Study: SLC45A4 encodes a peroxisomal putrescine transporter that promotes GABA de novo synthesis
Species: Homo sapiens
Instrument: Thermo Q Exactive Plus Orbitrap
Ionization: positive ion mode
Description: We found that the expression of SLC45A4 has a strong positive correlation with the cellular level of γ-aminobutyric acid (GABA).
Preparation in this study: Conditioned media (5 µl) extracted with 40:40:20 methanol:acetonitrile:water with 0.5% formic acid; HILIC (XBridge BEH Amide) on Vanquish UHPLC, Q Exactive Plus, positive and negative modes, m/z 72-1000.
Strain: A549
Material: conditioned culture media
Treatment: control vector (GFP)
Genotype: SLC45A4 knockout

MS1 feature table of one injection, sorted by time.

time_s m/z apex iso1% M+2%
951 90.055 2.0e5 - -
951 143.056 1.1e5 - -
951 222.062 1.0e5 - -
951 606.369 5.4e4 - -
951 202.107 4.9e4 - -
951 268.176 4.1e4 - -
951 237.164 3.9e4 - -
951 147.076 1.6e5 - -
951 399.249 4.2e4 - -
951 724.469 4.1e4 - -
951 249.073 7.5e4 - -
951 145.061 7.0e4 - -
951 226.165 4.8e4 - -
951 228.150 3.9e4 - -
952 266.160 5.1e4 - -
952 227.212 3.9e4 - -
952 148.061 6.3e4 - -
952 176.103 7.9e4 - -
953 174.113 1.1e5 - -
953 187.144 5.2e4 - -
953 207.086 5.0e4 - -
953 216.160 4.1e4 - -
953 114.055 5.0e4 - -
953 250.057 4.3e4 - -
953 213.160 4.2e4 - -
954 158.056 5.2e4 - -
954 224.186 4.0e4 - -
954 254.160 1.8e5 - -
955 437.291 1.0e5 - -
955 237.133 6.7e4 - -
955 209.078 4.3e4 - -
955 414.270 3.9e4 - -
955 214.180 3.9e4 - -
955 195.114 8.6e4 - -
955 300.892 6.8e4 - -
955 217.118 5.4e4 - -
955 113.054 4.1e4 - -
955 181.170 4.1e4 - -
956 167.107 6.4e4 - -
956 98.072 4.3e4 - -
957 106.050 6.7e4 - -
958 148.097 2.4e5 - -
958 305.159 1.4e5 - -
958 183.102 1.4e5 - -
958 99.045 7.5e4 - -
958 117.030 5.6e4 - -
958 222.170 4.2e4 - -
958 281.048 3.9e4 - -
959 724.469 4.3e4 - -
959 173.081 4.0e4 - -
959 223.046 5.6e4 - -
959 194.147 4.5e4 - -
959 171.113 4.0e4 - -
959 327.201 3.8e4 - -
959 205.143 5.7e4 - -
959 239.164 4.0e4 - -
960 146.980 2.5e5 - -
960 214.983 3.9e4 - -
960 281.159 4.3e4 - -
961 206.129 4.2e4 - -
961 244.227 4.5e4 - -
961 183.113 4.1e4 - -
962 322.186 1.5e5 - -
962 415.278 9.5e4 - -
962 240.990 4.8e4 - -
962 144.066 4.8e4 - -
962 211.097 6.8e4 - -
962 185.081 4.3e4 - -
962 429.275 3.9e4 - -
962 124.040 4.2e4 - -
963 211.133 4.3e4 - -
964 98.061 5.8e4 - -
964 216.160 4.2e4 - -
964 224.186 4.3e4 - -
964 250.057 4.2e4 - -
965 242.175 1.1e5 - -
965 257.179 9.6e4 - -
965 302.196 4.4e4 - -
965 214.180 4.1e4 - -
965 198.185 4.0e4 - -
965 173.079 4.0e4 - -
965 160.062 3.9e4 - -
965 195.114 7.2e4 - -
965 227.128 7.7e4 - -
965 344.207 6.1e4 - -
965 207.159 4.6e4 - -
965 181.170 4.1e4 - -
965 186.953 4.1e4 - -
966 437.792 4.0e4 - -
966 101.035 7.0e4 - -
966 197.128 5.0e4 - -
966 171.113 4.2e4 - -
967 153.102 4.2e4 - -
967 327.201 3.9e4 - -
967 336.202 4.4e4 - -
967 123.117 4.1e4 - -
967 89.048 3.9e4 - -
969 131.086 1.3e5 - -
969 606.369 5.5e4 - -
969 203.053 4.0e4 - -
969 200.989 3.9e4 - -
969 200.968 3.9e4 - -
969 168.066 4.1e4 - -
970 238.092 5.5e4 - -
970 196.133 4.1e4 - -
970 183.113 4.1e4 - -
970 206.028 4.0e4 - -
970 194.139 3.9e4 - -
970 288.253 3.8e4 - -
971 202.144 6.8e4 - -
971 302.269 5.6e4 - -
971 218.139 4.8e4 - -
971 167.118 4.4e4 - -
971 124.040 4.2e4 - -
971 170.137 4.1e4 - -
971 100.087 3.9e4 - -
971 213.149 3.9e4 - -
971 158.081 5.3e4 - -
971 278.211 4.2e4 - -
971 399.249 5.1e4 - -
971 302.196 4.4e4 - -
971 724.469 4.0e4 - -
971 111.067 4.0e4 - -
971 237.164 4.0e4 - -
972 227.175 4.7e4 - -
972 281.159 4.5e4 - -
972 433.284 4.2e4 - -
972 224.186 4.0e4 - -
973 195.114 7.6e4 - -
973 125.096 4.0e4 - -
973 181.134 3.8e4 - -
974 197.121 9.8e4 - -
974 198.113 5.3e4 - -
974 182.139 4.2e4 - -
974 503.330 4.6e4 - -
974 162.113 4.4e4 - -
975 179.128 5.3e4 - -
975 197.128 4.8e4 - -
975 151.087 4.5e4 - -
975 227.212 5.6e4 - -
975 103.051 5.4e4 - -
975 451.288 4.1e4 - -
976 193.123 3.8e4 - -
976 131.045 1.1e5 - -
976 354.264 4.4e4 - -
976 504.338 1.1e5 - -
976 115.062 4.5e4 - -
976 433.284 4.3e4 - -
976 724.468 4.1e4 - -
976 446.260 4.0e4 - -
977 196.097 7.5e4 - -
977 156.102 7.0e4 - -
977 247.034 4.5e4 - -
977 268.175 4.4e4 - -
977 448.276 4.0e4 - -
977 239.164 4.1e4 - -
978 193.118 5.3e4 - -
978 252.189 4.4e4 - -
978 473.301 4.2e4 - -
978 100.087 3.9e4 - -
979 240.108 4.2e4 - -
979 280.162 1.5e5 - -
979 153.091 6.6e4 - -
979 194.147 4.5e4 - -
979 195.114 8.7e4 - -
979 211.097 7.2e4 - -
979 126.066 4.0e4 - -
979 222.170 4.0e4 - -
979 222.149 3.9e4 - -
979 124.040 3.9e4 - -
980 160.062 4.1e4 - -
980 112.112 4.0e4 - -
981 119.082 4.4e4 - -
981 139.075 4.3e4 - -
981 173.081 4.1e4 - -
981 128.107 4.1e4 - -
981 206.129 4.4e4 - -
981 141.102 4.4e4 - -
981 126.055 4.0e4 - -
981 336.202 4.0e4 - -
982 237.144 8.7e4 - -
982 112.076 6.2e4 - -
982 142.939 4.5e4 - -
982 606.370 4.3e4 - -
982 150.091 4.2e4 - -
982 210.113 6.3e4 - -
982 278.211 4.1e4 - -
982 429.275 4.0e4 - -
982 211.097 7.5e4 - -
982 255.207 4.1e4 - -
983 95.086 5.8e4 - -
984 195.114 7.4e4 - -
984 216.123 4.4e4 - -
984 200.989 3.9e4 - -
985 326.217 6.5e4 - -
985 389.258 6.2e4 - -
985 135.102 5.4e4 - -
985 213.149 4.0e4 - -
985 214.983 5.5e4 - -
985 564.359 5.4e4 - -
985 206.102 4.1e4 - -
985 328.145 7.1e4 - -
985 205.107 4.3e4 - -
985 246.170 4.0e4 - -
986 190.107 4.1e4 - -
986 272.258 3.9e4 - -
986 219.134 1.7e5 - -
986 166.086 1.1e5 - -
986 237.164 4.3e4 - -
986 183.113 4.2e4 - -
986 124.040 4.0e4 - -
986 503.330 4.4e4 - -
986 213.160 4.1e4 - -
986 281.159 3.9e4 - -
986 183.062 3.8e4 - -
987 143.082 4.8e4 - -
987 131.070 2.5e5 - -
987 141.091 4.7e4 - -
987 256.264 4.2e4 - -
988 155.107 6.0e4 - -
988 280.175 4.4e4 - -
988 194.139 4.2e4 - -
988 240.196 3.9e4 - -
988 186.953 4.0e4 - -
988 144.066 3.9e4 - -
989 85.040 7.5e4 - -
989 429.275 4.2e4 - -
989 100.051 4.1e4 - -
989 228.159 4.0e4 - -
989 376.211 3.9e4 - -
989 162.112 3.9e4 - -
989 150.076 6.2e4 - -
989 246.170 4.2e4 - -
989 207.159 4.2e4 - -
989 239.164 4.1e4 - -
990 172.097 8.0e4 - -
990 186.149 4.4e4 - -
990 271.079 1.5e5 - -
990 216.160 4.5e4 - -
991 451.288 3.8e4 - -
991 278.211 4.3e4 - -
991 144.928 4.1e4 - -
992 185.117 6.4e4 - -
992 213.148 4.0e4 - -
993 150.113 4.4e4 - -
993 123.117 4.3e4 - -
993 503.330 4.1e4 - -
993 87.067 3.9e4 - -
993 240.108 3.8e4 - -
993 142.086 5.9e4 - -
993 281.159 4.0e4 - -
993 259.115 3.9e4 - -
995 116.090 4.5e4 - -
995 169.122 4.3e4 - -
995 200.989 4.1e4 - -
995 415.779 3.9e4 - -
995 592.390 9.2e4 - -
995 302.196 4.2e4 - -
996 213.160 4.4e4 - -
996 336.202 3.9e4 - -
996 171.113 4.0e4 - -
996 162.112 4.0e4 - -
996 173.079 5.1e4 - -
996 227.089 4.0e4 - -
996 180.159 3.8e4 - -
997 111.081 7.6e4 - -
997 327.201 4.4e4 - -
997 222.170 4.0e4 - -
997 109.102 5.4e4 - -
997 429.275 4.5e4 - -
997 214.180 4.3e4 - -
998 313.257 2.3e5 - -
998 636.416 8.3e4 - -
998 226.165 5.0e4 - -
998 170.137 4.5e4 - -
998 200.968 4.4e4 - -
998 272.258 4.2e4 - -
998 606.370 4.2e4 - -
998 376.211 4.5e4 - -
998 211.133 4.5e4 - -
998 724.469 4.2e4 - -
998 206.129 3.9e4 - -
999 123.056 2.5e5 - -
999 86.061 1.5e5 - -
999 171.102 6.9e4 - -
999 181.134 5.6e4 - -
999 223.046 4.8e4 - -
999 201.123 4.3e4 - -
999 197.089 4.0e4 - -
999 121.065 7.0e4 - -
1000 151.087 4.5e4 - -
1000 451.288 4.1e4 - -
1000 216.160 4.1e4 - -
1001 211.096 7.4e4 - -
1001 114.067 5.2e4 - -
1001 100.051 4.0e4 - -
1001 100.087 3.9e4 - -
1002 182.081 5.0e4 - -
1002 186.953 4.7e4 - -
1002 144.066 3.8e4 - -
1003 126.092 4.1e4 - -
1004 208.935 6.4e4 - -
1004 131.082 4.9e4 - -
1004 237.164 4.2e4 - -
1004 278.211 4.1e4 - -
1004 311.206 1.3e5 - -
1004 193.107 1.3e5 - -
1005 152.100 2.3e5 17 -
1005 244.191 1.5e5 - -
1005 206.129 4.1e4 - -
1005 169.086 7.4e4 - -
1005 162.112 4.5e4 - -
1006 170.118 1.8e5 - -
1006 97.065 6.2e4 - -
1006 203.053 4.2e4 - -
1006 239.164 3.8e4 - -
1006 230.175 6.8e4 - -
1006 151.087 5.1e4 - -
1006 326.196 4.0e4 - -
1006 126.055 4.0e4 - -
1007 124.040 3.9e4 - -
1007 225.110 4.2e4 - -
1008 84.045 4.2e4 - -
1008 141.102 4.0e4 - -
1008 182.139 4.3e4 - -
1008 246.170 4.1e4 - -
1009 168.066 3.9e4 - -
1009 119.086 8.5e4 - -
1009 182.118 1.4e5 - -
1009 184.118 8.1e4 - -
1009 724.469 4.0e4 - -
1009 222.170 3.8e4 - -
1010 97.040 1.7e5 - -
1010 211.096 6.4e4 - -
1010 429.275 4.3e4 - -
1010 201.123 4.2e4 - -
1010 216.159 4.1e4 - -
1010 158.118 5.4e4 - -
1010 206.102 4.5e4 - -
1010 205.107 4.3e4 - -
1012 211.096 6.9e4 - -
1012 266.160 4.3e4 - -
1012 256.263 4.0e4 - -
1012 266.123 3.9e4 - -
1012 223.154 1.3e5 - -
1012 230.989 5.0e4 - -
1012 123.117 4.9e4 - -
1012 414.270 4.3e4 - -
1012 216.123 4.1e4 - -
1012 144.066 4.0e4 - -
1012 355.233 6.8e4 - -
1012 395.239 3.9e4 - -
1013 141.091 4.7e4 - -
1013 259.115 4.5e4 - -
1013 141.102 4.4e4 - -
1013 200.023 4.4e4 - -
1013 212.128 4.4e4 - -
1013 247.034 4.1e4 - -
1013 180.159 4.0e4 - -
1013 272.258 3.9e4 - -
1014 267.180 1.0e5 - -
1014 399.249 4.9e4 - -
1014 206.102 4.4e4 - -
1014 227.089 4.1e4 - -
1014 177.112 7.7e4 - -
1014 267.120 6.4e4 - -
1014 262.165 5.3e4 - -
1014 107.967 4.3e4 - -
1015 211.096 6.7e4 - -
1015 503.330 5.0e4 - -
1015 219.110 4.0e4 - -
1015 446.260 3.9e4 - -
1015 124.097 9.9e4 - -
1015 125.032 5.8e4 - -
1015 451.288 4.3e4 - -
1015 186.149 4.2e4 - -
1016 115.076 8.2e4 - -
1016 276.196 4.7e4 - -
1016 163.112 1.1e5 - -
1016 172.133 8.3e4 - -
1016 99.081 4.5e4 - -
1017 415.779 4.1e4 - -
1017 302.196 4.2e4 - -
1017 278.211 4.1e4 - -
1017 228.144 1.0e5 - -
1017 225.110 4.0e4 - -
1018 240.152 8.4e4 - -
1018 143.082 4.1e4 - -
1019 220.925 1.6e5 - -
1019 198.185 4.1e4 - -
1020 211.096 6.9e4 - -
1020 213.160 4.5e4 - -
1020 429.275 4.5e4 - -
1020 503.330 4.4e4 - -
1020 206.102 4.2e4 - -
1020 222.149 4.0e4 - -
1020 195.114 7.2e4 - -
1020 158.922 5.5e4 - -
1020 186.953 3.9e4 - -
1020 120.102 4.4e4 - -
